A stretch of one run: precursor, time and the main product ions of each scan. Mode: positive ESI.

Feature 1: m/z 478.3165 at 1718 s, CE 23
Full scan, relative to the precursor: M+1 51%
202.0895 100
98.8559 61
264.0828 58
462.9413 58
361.4228 56
208.1399 55
179.0881 54
380.7135 54

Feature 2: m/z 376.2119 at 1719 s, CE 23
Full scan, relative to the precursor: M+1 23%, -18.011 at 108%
228.9705 100
88.9783 80
374.2114 63
176.1010 57
193.8301 54

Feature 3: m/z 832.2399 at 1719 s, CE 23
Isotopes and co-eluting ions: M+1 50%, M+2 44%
355.0703 100
299.0616 29
415.0381 14
281.0516 12
731.0120 10
107.9666 9
429.0907 9
221.0846 8
239.0957 8
436.3183 8
596.8173 8
385.1670 7

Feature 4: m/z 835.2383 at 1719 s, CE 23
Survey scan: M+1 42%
202.0894 100
170.8119 66
500.7163 63
356.0716 62
417.6801 61
395.1638 59
734.7474 57
310.1494 57
99.0624 57
198.8232 53
99.9462 52

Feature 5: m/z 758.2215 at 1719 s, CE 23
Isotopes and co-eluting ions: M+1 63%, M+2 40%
299.0618 100
429.0881 63
503.1074 61
355.0700 46
359.0285 41
281.0511 37
415.0365 34
221.0850 20
239.0956 14
149.0451 12
167.0557 12
758.2173 10
341.0182 10
228.9632 10
225.0433 10
295.1036 8
512.2544 5
305.2598 5

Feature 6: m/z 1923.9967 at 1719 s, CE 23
228.9677 100
854.7315 25
254.5929 24
216.6330 24
532.7180 23
164.5575 22
511.0100 22
487.1817 22
176.9928 21
313.0956 20

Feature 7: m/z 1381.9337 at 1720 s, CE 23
488.1982 100
837.4976 100
367.9895 92
518.5475 89
180.0054 82

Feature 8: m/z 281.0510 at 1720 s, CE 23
281.0515 100
90.1044 30
199.7798 28

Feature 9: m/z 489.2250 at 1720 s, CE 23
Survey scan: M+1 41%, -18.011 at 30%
489.2253 100
228.9700 7
81.9776 7
119.9915 7
290.3278 6
296.0321 6

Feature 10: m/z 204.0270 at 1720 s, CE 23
204.0273 100
76.0342 13
93.1306 11

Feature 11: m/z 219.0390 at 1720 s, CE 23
219.0388 100
202.0894 34
109.9186 20
62.9615 18
88.0771 18
210.9517 17

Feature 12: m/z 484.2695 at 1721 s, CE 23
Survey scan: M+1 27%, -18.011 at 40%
484.2746 100
228.9663 61
195.0023 53
303.7303 49
222.2764 45

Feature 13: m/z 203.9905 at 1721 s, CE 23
203.9904 100
88.9781 23
152.8591 18
59.0784 16
67.0973 15

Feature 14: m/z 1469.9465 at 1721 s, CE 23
1152.0028 100
1181.5571 94
709.8939 91
1199.3610 91
845.0851 89
1389.4955 88
1381.3141 87
240.0478 85
989.8493 85
372.2454 77

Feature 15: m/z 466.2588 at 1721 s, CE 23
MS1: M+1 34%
337.8277 100
178.9313 94
195.1553 92
74.0155 82

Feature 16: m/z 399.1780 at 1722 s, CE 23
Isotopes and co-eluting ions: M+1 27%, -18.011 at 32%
399.1774 100
131.1486 2
124.1615 2
354.9961 2
216.8921 2

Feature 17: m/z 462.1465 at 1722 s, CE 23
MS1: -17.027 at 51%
319.7108 100
228.9663 93
162.8165 87
67.0647 86
110.9824 83
120.1494 83
224.7935 82
65.0936 81

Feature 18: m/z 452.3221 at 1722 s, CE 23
202.0894 100
82.9280 69
196.1350 61
318.1069 55

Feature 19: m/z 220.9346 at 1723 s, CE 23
90.9766 100
154.0293 21
56.6492 20
65.5409 20
53.2538 18
60.2272 17

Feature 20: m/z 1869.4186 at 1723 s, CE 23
450.9756 100
393.9655 99
1223.3494 94
175.1786 93
463.7568 86
175.1693 83
1063.6630 82
840.8339 80

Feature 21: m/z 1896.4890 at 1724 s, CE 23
1420.1133 100
594.6818 91
1757.2666 81
264.4650 75
277.6105 72
175.6141 70
161.6328 70
336.6793 70
181.1689 67

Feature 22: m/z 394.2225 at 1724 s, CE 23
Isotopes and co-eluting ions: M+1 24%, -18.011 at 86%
279.8298 100
125.5529 89
53.3965 81
191.1795 79
249.0957 79

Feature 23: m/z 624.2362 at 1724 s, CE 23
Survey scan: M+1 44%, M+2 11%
127.0839 100
529.0375 97
120.8464 89
180.8664 88
115.8434 85
128.0943 81

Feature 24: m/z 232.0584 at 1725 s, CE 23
232.0579 100
175.4121 16
103.6899 15
213.3124 15
61.3938 14
178.2151 14
89.6282 13
163.4567 13
60.5599 13
59.8754 12

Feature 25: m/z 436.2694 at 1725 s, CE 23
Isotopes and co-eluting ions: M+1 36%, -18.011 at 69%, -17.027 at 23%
127.8495 100
178.1073 99
409.6803 98
290.9246 87

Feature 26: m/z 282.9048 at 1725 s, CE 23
202.0774 100
163.9916 25
194.2930 25
51.2349 25
96.4678 24
76.8160 22
186.2602 21
127.6503 21
143.8309 21
68.2357 20
131.7523 20
93.2083 20
123.5831 20
86.3745 20
151.3121 19

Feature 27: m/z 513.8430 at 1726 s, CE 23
202.0775 100
202.0666 24
174.1804 18
376.4598 18
327.2516 17
332.7500 17
221.0890 16
242.7638 16

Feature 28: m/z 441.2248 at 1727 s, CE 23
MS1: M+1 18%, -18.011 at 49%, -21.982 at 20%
441.2244 100
202.0779 27
282.2899 4
415.1659 4
79.8966 4
118.9644 3
161.1958 3
176.0831 3

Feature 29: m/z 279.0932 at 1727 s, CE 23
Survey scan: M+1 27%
279.0931 100
202.0780 34
228.9638 7
104.0363 5
243.1052 5
164.1414 5
129.8367 5

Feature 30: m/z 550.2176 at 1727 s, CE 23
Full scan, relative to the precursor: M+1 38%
202.0781 100
72.9625 27
491.4386 27
346.7667 26

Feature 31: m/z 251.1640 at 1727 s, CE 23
251.1639 100
202.0778 96
135.0807 26
202.0211 20
238.0155 19
152.8945 18

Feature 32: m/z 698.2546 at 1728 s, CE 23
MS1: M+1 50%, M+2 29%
202.0778 100
122.0766 23
228.9679 22
207.2034 21
258.9468 21
297.1020 21
239.0957 21
366.3656 21
256.1185 21
93.1162 21
124.8550 20
86.0370 19

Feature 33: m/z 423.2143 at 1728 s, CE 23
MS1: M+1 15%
423.2137 100
202.0776 49
125.0059 8
88.9067 8

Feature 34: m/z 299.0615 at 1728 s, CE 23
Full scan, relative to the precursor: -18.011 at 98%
202.0778 100
228.9721 40
225.1272 36
228.9588 25
92.1098 19
248.1240 19
63.9737 17
217.8831 17
55.9549 16

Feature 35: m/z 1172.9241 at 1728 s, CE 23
202.0773 100
645.3874 20
387.7205 18
143.8186 17
516.9856 17
513.9266 16
121.9434 15

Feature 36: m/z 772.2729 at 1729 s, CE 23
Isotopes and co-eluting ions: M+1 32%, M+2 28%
701.6857 100
201.0711 99
487.9957 94
270.9915 87
80.9272 76

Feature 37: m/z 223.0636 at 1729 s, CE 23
223.0632 100
207.0329 25
128.9268 22

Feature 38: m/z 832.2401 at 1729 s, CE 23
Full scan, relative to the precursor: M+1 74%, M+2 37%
355.0700 100
299.0622 26
221.0861 17
429.0893 16
107.9669 12
281.0522 10
90.9766 10
239.0952 9
355.0987 9
228.9603 9
536.4294 8
355.1063 8

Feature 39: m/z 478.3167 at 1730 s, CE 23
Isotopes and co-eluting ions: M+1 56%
64.9375 100
374.3887 94
103.9483 80
88.9290 77
190.9482 71

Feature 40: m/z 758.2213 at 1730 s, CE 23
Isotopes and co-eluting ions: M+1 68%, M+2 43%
299.0615 100
503.1073 71
429.0885 64
415.0367 45
281.0511 39
355.0706 37
359.0283 34
221.0848 18
239.0946 17
149.0454 12
225.0434 11
341.0182 10
295.1038 9
167.0552 6
205.0252 6
666.4565 6
437.3364 6
560.4243 5

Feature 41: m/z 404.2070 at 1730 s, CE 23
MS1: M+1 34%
228.9655 100
259.8968 51
231.8085 46
308.0707 45
144.8401 44
62.9334 44

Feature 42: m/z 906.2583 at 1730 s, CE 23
228.9661 100
355.0707 41
429.0898 34
299.0623 27
752.6660 25
554.9241 22
468.6641 21
264.7932 20
536.8911 20
364.6723 20

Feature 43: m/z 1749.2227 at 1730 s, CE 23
1242.6665 100
1709.0856 98
1531.4825 98
524.0087 87
1150.3049 87
1293.2585 84
585.5366 82
836.3199 81
429.8767 81
626.8513 75
276.2357 73
556.6758 73

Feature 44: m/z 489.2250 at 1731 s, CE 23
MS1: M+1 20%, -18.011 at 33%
489.2248 100
202.0896 9
338.3888 5
109.0867 5
56.9653 5
144.9469 5
400.9848 5
453.9270 5
66.0116 5
80.0954 5
75.9599 5
275.2238 4

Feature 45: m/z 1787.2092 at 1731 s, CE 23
228.9663 100
202.0893 23
1201.7416 18
181.2144 16
200.9567 16
207.2966 16

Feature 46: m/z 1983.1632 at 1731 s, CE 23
1078.0242 100
912.1561 90
371.6740 88
233.5949 83
413.5711 81
677.3506 78
151.0356 75
262.7660 75
202.0243 74
353.8664 73

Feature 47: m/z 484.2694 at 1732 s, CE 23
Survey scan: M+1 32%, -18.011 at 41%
484.2754 100
65.7272 67
64.8769 65
210.8251 63
96.6057 62
92.6117 62
99.0974 56

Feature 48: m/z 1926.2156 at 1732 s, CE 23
202.0892 100
439.6995 84
920.6505 74
1421.6904 68
197.8485 65
166.8196 65
1025.8818 65
239.8132 63
153.5234 63
228.9617 62
232.1777 59
163.3165 59

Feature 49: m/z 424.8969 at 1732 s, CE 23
52.0206 100
128.1640 95
161.9853 95
337.9120 94
144.0902 93

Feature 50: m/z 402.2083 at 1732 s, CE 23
290.8889 100
149.8293 99
389.4146 97
73.9861 92
243.1090 89
242.9686 89
58.9691 86
144.8379 84
54.0842 80

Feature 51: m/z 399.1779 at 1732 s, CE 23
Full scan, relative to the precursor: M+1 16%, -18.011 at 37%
399.1775 100
65.0139 2
99.9677 2
247.2155 2
77.9938 2
160.9946 2
177.9665 2

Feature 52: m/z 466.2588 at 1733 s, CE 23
63.2139 100
75.6635 97
79.0167 96
390.7878 94
54.6978 93
302.6509 86
66.5559 86
221.7969 84
98.4696 84
92.6860 80

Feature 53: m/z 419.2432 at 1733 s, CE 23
88.9783 100
228.9673 74
142.0844 73
87.0348 68
140.1603 62
303.0941 62

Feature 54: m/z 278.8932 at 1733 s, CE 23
88.9787 100
221.8140 98
158.0313 90
210.0021 87

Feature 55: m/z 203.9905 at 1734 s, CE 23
203.9907 100
64.9079 15
193.9744 14
106.1363 14

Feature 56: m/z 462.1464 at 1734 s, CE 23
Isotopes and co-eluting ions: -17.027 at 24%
139.1807 100
106.9367 100
174.0445 94
123.1475 91
348.1957 90
120.8818 85

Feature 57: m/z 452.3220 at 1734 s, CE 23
202.0895 100
425.0697 68
83.0455 67
196.8826 61
52.9675 60
133.8669 59

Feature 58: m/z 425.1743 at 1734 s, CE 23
425.1750 100
202.0895 54
206.7761 29
53.9043 25

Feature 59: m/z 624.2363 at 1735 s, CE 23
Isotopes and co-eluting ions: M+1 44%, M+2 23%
131.0304 100
504.9459 95
127.0018 94
429.0082 90
547.9573 87
156.2063 87
490.5878 85
93.0261 83
103.9173 82
501.8626 79

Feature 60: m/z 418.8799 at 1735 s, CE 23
202.0895 100
107.9262 50
150.1766 46
169.1492 42

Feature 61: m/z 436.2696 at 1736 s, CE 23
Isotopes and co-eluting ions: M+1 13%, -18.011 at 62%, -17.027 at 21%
377.2609 100
147.1576 90
134.1623 86
72.0406 85
350.0374 85
65.9189 82
202.7762 81
79.9466 81
78.0935 75

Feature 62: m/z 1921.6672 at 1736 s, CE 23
1503.8101 100
427.5099 94
1764.0862 91
727.4059 91
1802.0438 90
880.0096 88
443.5636 86
1202.8824 86
313.8853 85
196.7823 84
625.0818 83
575.2896 80
701.7042 80
325.7026 78
284.5000 77
169.6387 69

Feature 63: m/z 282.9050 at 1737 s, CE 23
90.8893 100
67.9984 94
228.2892 94
208.9044 90
152.1512 88
129.1334 87
150.9039 85
201.2403 84

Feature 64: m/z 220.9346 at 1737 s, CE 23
90.9767 100
202.0895 60
186.9779 32
187.1225 29
55.0730 28

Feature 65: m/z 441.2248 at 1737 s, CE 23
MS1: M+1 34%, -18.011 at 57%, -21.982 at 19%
441.2246 100
104.8877 3
63.9680 3
138.1063 3
107.1135 3

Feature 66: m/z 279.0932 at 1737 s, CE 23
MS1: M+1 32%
279.0932 100
110.9675 7
87.1043 6
213.1954 5

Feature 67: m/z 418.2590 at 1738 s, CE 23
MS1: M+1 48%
202.0893 100
57.9486 71
216.2023 64
354.9765 62
73.0778 60
164.9473 57
328.3875 57
267.0370 55
55.0860 55

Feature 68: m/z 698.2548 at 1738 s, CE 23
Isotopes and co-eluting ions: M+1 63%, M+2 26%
239.0953 100
423.2800 76
533.2427 75
303.6740 74
350.8977 73
515.8151 73
604.2585 73
533.1922 66

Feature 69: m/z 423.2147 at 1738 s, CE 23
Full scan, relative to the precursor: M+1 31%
423.2134 100
202.0894 15
183.8175 10
387.7736 8
381.9393 8
52.9824 7
346.4249 7
321.8035 7
145.9185 6

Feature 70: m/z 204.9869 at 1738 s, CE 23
204.9866 100
88.9784 19
165.1169 9

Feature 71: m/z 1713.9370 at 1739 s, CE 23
1240.8569 100
279.7887 92
916.8750 92
380.3213 90
1351.5654 88
533.8583 86
512.8602 85
164.1628 84
679.1234 82
167.3113 73

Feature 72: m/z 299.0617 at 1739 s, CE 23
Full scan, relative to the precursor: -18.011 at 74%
228.9694 100
93.4267 61
67.8422 60
91.6876 58
161.8649 58
99.5603 57
82.5507 57
96.5584 56
68.7759 55
76.6351 53
173.7702 53

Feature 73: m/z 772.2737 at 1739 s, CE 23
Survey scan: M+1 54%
228.9645 100
202.0892 49
80.9479 48
320.6565 25
400.4370 25
315.1023 23
129.0727 23
164.8035 23
212.8061 22
548.9512 22

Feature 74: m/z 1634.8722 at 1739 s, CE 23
202.0894 100
1572.9684 70
1056.3147 63
1296.7664 62
662.5008 59
1398.1512 58
334.5711 56
844.2307 52
154.1142 51
888.9296 51
435.4769 51
615.7532 46

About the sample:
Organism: Homo sapiens
Mass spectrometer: Thermo Orbitrap Exploris 240
Run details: treatment: mock infection; material: cultured fibroblast cells; time: 48 hours post infection; strain: HFF-hTERT fibroblasts; chromatography: Reversed phase; Phenomenex Kinetex C18 (100 x 2.1mm,2.6um); infection status: Uninfected
Study: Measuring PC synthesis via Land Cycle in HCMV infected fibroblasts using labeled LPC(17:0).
